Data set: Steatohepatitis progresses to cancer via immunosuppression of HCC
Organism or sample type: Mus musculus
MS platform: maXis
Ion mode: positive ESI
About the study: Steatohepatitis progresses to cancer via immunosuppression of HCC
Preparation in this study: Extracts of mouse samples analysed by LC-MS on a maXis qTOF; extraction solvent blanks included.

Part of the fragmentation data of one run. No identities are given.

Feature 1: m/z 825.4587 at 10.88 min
Other peaks (≤ 10 %): 281.1309 184.0717 295.1452 383.1648 554.2898 92.9483 465.2468 339.2809 505.3903 524.3008 737.4058 821.5062 303.0938 466.2449 467.7990 240.1516 822.6368 264.2610 419.2480 207.0929 650.4560 719.4001 635.3352 385.2745 647.2684 656.2180 764.4049 86.0932 533.2195 539.2840 566.5459 282.1275 493.1997 562.5333
Main peaks (> 10 %): 825.4596 553.3035

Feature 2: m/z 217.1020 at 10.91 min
Other peaks (≤ 10 %): 80.9466 134.9261 175.9510 174.9541
Main peaks (> 10 %): 217.1054 133.9255 151.9382 147.0845 188.1129 90.9757

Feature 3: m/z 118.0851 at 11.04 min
Other peaks (≤ 10 %): 104.9414 93.9512 76.9307 88.0116
Main peaks (> 10 %): 118.0841

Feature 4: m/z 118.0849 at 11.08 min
Other peaks (≤ 10 %): 117.1009 117.9773
Main peaks (> 10 %): 118.0854 117.9564 116.9693

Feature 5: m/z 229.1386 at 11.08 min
Other peaks (≤ 10 %): 151.0745 156.9404 140.0912 124.9068 164.9628 186.9834 143.9783 190.0896
Main peaks (> 10 %): 229.1406 148.0868 115.9635 119.9740 142.9849

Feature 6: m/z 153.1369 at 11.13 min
Other peaks (≤ 10 %): 113.9639 96.9433
Main peaks (> 10 %): 153.1352 126.0648 135.9216 134.0927

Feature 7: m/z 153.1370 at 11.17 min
Other peaks (≤ 10 %): 112.0051 123.0765 116.9652
Main peaks (> 10 %): 153.1360 110.0745 115.9614 126.0638

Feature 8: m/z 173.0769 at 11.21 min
Other peaks (≤ 10 %): 154.9878 130.9252 132.0884 116.9696 133.9287 130.0594 169.9531 129.9884 87.0435
Main peaks (> 10 %): 173.0776 102.9484

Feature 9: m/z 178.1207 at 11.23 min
Other peaks (≤ 10 %): 137.9176 133.0348 165.9802 155.9727
Main peaks (> 10 %): 178.1196 119.0495 135.9253

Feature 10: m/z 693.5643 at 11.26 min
Other peaks (≤ 10 %): 691.5074 299.2530 691.4754 353.2607 367.3052 551.5156 288.9665 650.0282 658.3525 297.8958 493.4764 550.9109 146.9084 200.1499 314.2779 421.7310 115.0341 587.7585 338.2706 690.4999 110.0557 300.2836 680.5256 165.1238 222.0770 373.2673 557.9683 591.3627 248.1438 474.7380 529.4968 690.3998 145.1020 372.2370 432.2215
Main peaks (> 10 %): 693.5677

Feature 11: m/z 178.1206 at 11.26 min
Other peaks (≤ 10 %): 136.0849 153.9297 109.0736 160.0947 135.9247 153.1313
Main peaks (> 10 %): 178.1202 119.0500

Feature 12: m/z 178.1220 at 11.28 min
Other peaks (≤ 10 %): 120.0511 149.0096 162.0959 154.9368 153.9372
Main peaks (> 10 %): 178.1200 119.0455

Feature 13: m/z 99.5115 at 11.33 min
Other peaks (≤ 10 %): 88.0026 89.4955
Main peaks (> 10 %): 99.5120 97.0074 86.5041

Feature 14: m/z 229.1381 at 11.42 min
Other peaks (≤ 10 %): 107.0619 143.9934 202.0935
Main peaks (> 10 %): 229.1387 189.1351 149.0710 186.9760 163.9669

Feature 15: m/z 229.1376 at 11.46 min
Other peaks (≤ 10 %): 129.9653 108.0440 115.9627 186.9756
Main peaks (> 10 %): 229.1392 184.8825 163.9572 145.9509 111.1184 181.9658 119.9728 166.1394

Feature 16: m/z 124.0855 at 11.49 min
Other peaks (≤ 10 %): 116.9694
Main peaks (> 10 %): 124.0857

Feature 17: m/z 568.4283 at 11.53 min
Other peaks (≤ 10 %): 133.1018 175.1474 282.2760 133.0786 225.1632 146.1041 155.0852 147.1157 477.3775 265.1918 269.1879 95.0847 157.0985 338.2524 566.5579 161.1291 210.1341 219.1736 120.0905 339.2630 166.9583 207.1182 149.1082 201.1605 183.1145 530.5289 221.1276
Main peaks (> 10 %): 568.4266 264.2654 548.5375 476.3599 549.5375 119.0864 211.1452 197.1328 223.1445

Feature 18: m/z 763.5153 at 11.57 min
Other peaks (≤ 10 %): 185.0764 763.5175 204.0801
Main peaks (> 10 %): 184.0709 101.0698 760.5851 761.5887

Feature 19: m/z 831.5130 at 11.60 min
Other peaks (≤ 10 %): 131.0854 369.2299 385.1812 447.1125 695.6298 776.6024 166.0990 471.3005 142.1009 458.2848 182.1257 476.4969 609.9393 776.5691 829.6996 199.0004 499.0022 546.3314 83.0460
Main peaks (> 10 %): 273.1676 287.1836 184.0721 167.1031 149.0941 559.3399 185.1149 527.3174 121.0975 813.4940 107.0862 831.5109 528.3417 125.0969 274.1734 828.6487 545.3330

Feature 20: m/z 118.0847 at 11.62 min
Other peaks (≤ 10 %): 76.9355 101.0574
Main peaks (> 10 %): 118.0855

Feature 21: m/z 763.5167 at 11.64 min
Other peaks (≤ 10 %): 185.0746 124.9993 759.5667 761.5443 759.6212
Main peaks (> 10 %): 101.0698 184.0714 760.5851 761.5988

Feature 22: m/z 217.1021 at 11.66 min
Main peaks (> 10 %): 176.9500 135.9323 153.9425 133.9283 143.9395 117.9592 172.9539 126.9640 144.9582 174.9566 80.9477 192.9573 92.9044

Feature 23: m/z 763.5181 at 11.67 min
Other peaks (≤ 10 %): 185.0742 87.0881 763.5273 102.1271
Main peaks (> 10 %): 101.0703 184.0709 760.5847 761.5871 102.0723

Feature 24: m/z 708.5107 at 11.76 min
Other peaks (≤ 10 %): 608.3958 665.4586 440.2026 327.0736 496.2644 184.0721 666.4594 609.3827
Main peaks (> 10 %): 708.5117 663.4526 607.3889 495.2621 664.4550 439.2030 551.3278 383.1424 552.3323

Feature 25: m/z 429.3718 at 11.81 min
Other peaks (≤ 10 %): 208.9026 287.2789 182.0272 411.3601 411.1871 140.9907 368.2201 303.9737 309.0077 393.3818 398.6941 408.7848 86.0334 177.1607 226.9547 257.2190 389.7383 115.0492 119.0875 270.8152 275.1923 357.7996 369.2017 380.8288 395.3632 137.9236 184.0724 271.2044 309.9355 357.3506 81.0673 239.9588 279.2067 406.2399 254.0650
Main peaks (> 10 %): 429.3725

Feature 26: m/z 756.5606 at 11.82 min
Other peaks (≤ 10 %): 185.0757 754.5447 124.9992 186.0770 576.5038
Main peaks (> 10 %): 756.5579 184.0710

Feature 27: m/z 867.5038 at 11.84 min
Other peaks (≤ 10 %): 309.1662 184.0711 295.1490 765.4395 581.3308 582.3297 479.2548 669.3465 493.2676 595.3435 391.2068 766.4425 397.1769 581.2927 605.5400 472.2954 431.2802 604.5294 306.9832 421.9530 609.3841 654.4425 863.5740 273.1512 281.7035 130.0825 398.1814 465.2542 502.1571 612.4359 125.0916 200.0783 475.2650 606.5608 664.4009
Main peaks (> 10 %): 867.5077

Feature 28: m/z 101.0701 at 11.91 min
Other peaks (≤ 10 %): 88.9946
Main peaks (> 10 %): 101.0693 98.0078

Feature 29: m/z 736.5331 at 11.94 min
Other peaks (≤ 10 %): 185.0768 313.2778 482.3083 599.5016 384.7329 496.4389 733.5243 235.1584 572.5271 89.0601 189.2219 86.0993 479.2597 551.5090 577.5135 235.0911 554.5163 665.7720 285.1536 483.2962 318.2929 375.2904 315.0314 697.6985 700.4398 167.1842 314.2656 512.0253 216.9178 360.2132 400.9042 422.8775 567.2248
Main peaks (> 10 %): 736.5312 184.0722 734.5739

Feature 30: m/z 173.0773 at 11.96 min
Other peaks (≤ 10 %): 148.9253 129.9604 151.9376 129.8316
Main peaks (> 10 %): 173.0778 130.0538 133.9317

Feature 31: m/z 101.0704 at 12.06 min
Main peaks (> 10 %): 101.0693 98.0071

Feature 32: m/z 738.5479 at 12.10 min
Other peaks (≤ 10 %): 735.5912 620.4329 735.5301 560.4994 708.3082 279.0902 736.0983 528.3431 577.5255 598.5574 736.5325 706.9935 322.2454 656.4111 138.0558 306.2807 435.4061 734.5551 198.9747 298.8957 573.5210 731.8574 736.4197 162.1200 164.0027 208.0870 495.3023 597.4880 124.9954 313.2785 101.0583 185.0634 719.4605
Main peaks (> 10 %): 738.5494 184.0715 735.4553

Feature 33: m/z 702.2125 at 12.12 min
Other peaks (≤ 10 %): 430.0860 266.9971 301.0576 167.0531 360.0274 431.0891 668.1755 315.0906 698.9506 286.0120 224.0626 519.1387 560.4886 184.0694 341.0161
Main peaks (> 10 %): 371.0993 445.1187 355.0702 299.0614 223.0627 372.1002 429.0883 297.0805 446.1199 285.0103 559.4715 359.0295 225.0401 373.0977 702.2180 447.1189 700.4958 281.0480 300.0595 356.0693 357.0690

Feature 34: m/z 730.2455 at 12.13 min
Other peaks (≤ 10 %): 157.1280 177.0213 356.0679 727.1277 218.0362 158.9518 446.1118 168.0753 670.1219 359.1478 563.5239 264.2775 369.1497 522.4561 673.7331 726.5004 355.2724 372.0403 396.8159 728.6193
Main peaks (> 10 %): 727.4766 730.2431 727.9727 184.0710 685.4401 728.4797 728.5583 585.4636 686.4451 445.1153 395.3663 409.2651 727.5847 97.0301 688.4518 475.2958

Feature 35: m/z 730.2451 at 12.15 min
Other peaks (≤ 10 %): 620.3596 436.2999 305.9206 727.2094 193.0239 562.4761 727.3869 145.0907 184.8851 309.1005 727.2397 198.0604 520.1345 223.0381 395.3272 529.3694 713.2471 430.0872 704.4595 728.5762 363.3557 546.5153 605.3418 135.0997 437.1987 574.5901
Main peaks (> 10 %): 727.4771 727.9771 730.2362 728.4827 686.4458 685.4402 184.0705 704.9729 429.0818 355.2466

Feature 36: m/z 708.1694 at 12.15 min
Other peaks (≤ 10 %): 374.0936 663.4534 447.1161 551.3331 705.4907 297.0855 282.0544 300.0603 299.0761 495.2674 664.4425 226.0487 372.0993 525.3583 607.4163 184.0595 224.0755 260.8189 355.0746 357.0782 371.0999 301.0637 705.4526 705.9692 255.1961 365.1526 564.5115 430.0818 607.3861 304.0099 191.9939 366.1280
Main peaks (> 10 %): 708.1719 356.0662 373.1022 283.0485

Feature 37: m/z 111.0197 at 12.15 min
Other peaks (≤ 10 %): 91.0041 101.0126
Main peaks (> 10 %): 97.0094 106.0140 88.0038 98.0041 109.0183

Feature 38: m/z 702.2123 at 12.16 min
Main peaks (> 10 %): 371.0993 355.0684 223.0575 429.0863 559.4836 285.0105 299.0597 356.0705 300.0589 699.4597 184.0729 561.4777 360.0276 225.0404 207.0276 372.1006 445.1077 373.0937 430.0949 149.0460 359.0323 699.9301 698.4839 342.9913 281.0486 301.0610 357.0667 562.5334 686.5303 446.1122 445.1440 277.1474 698.9225 560.4700 564.5404 700.5087

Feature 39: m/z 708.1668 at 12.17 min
Other peaks (≤ 10 %): 313.2898 494.2984 704.8187 226.0352 293.1348 375.1045
Main peaks (> 10 %): 708.1652 564.5320 705.4698 223.0635 358.0692 706.5103 184.0662 551.3192 571.4609 374.0887 568.9989 327.0726 373.0923 382.3084 564.3788 495.2666 663.4233 300.0632 440.2096 231.1086 355.0645 696.4623 706.5647 383.1315 504.3564 687.5125 195.9620 284.0264 338.2954 689.6929

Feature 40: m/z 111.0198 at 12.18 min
Other peaks (≤ 10 %): 79.9967 98.0128 102.9166 77.9413
Main peaks (> 10 %): 97.0088 88.0036 106.0129 100.0128 79.0008 78.9862 89.0037
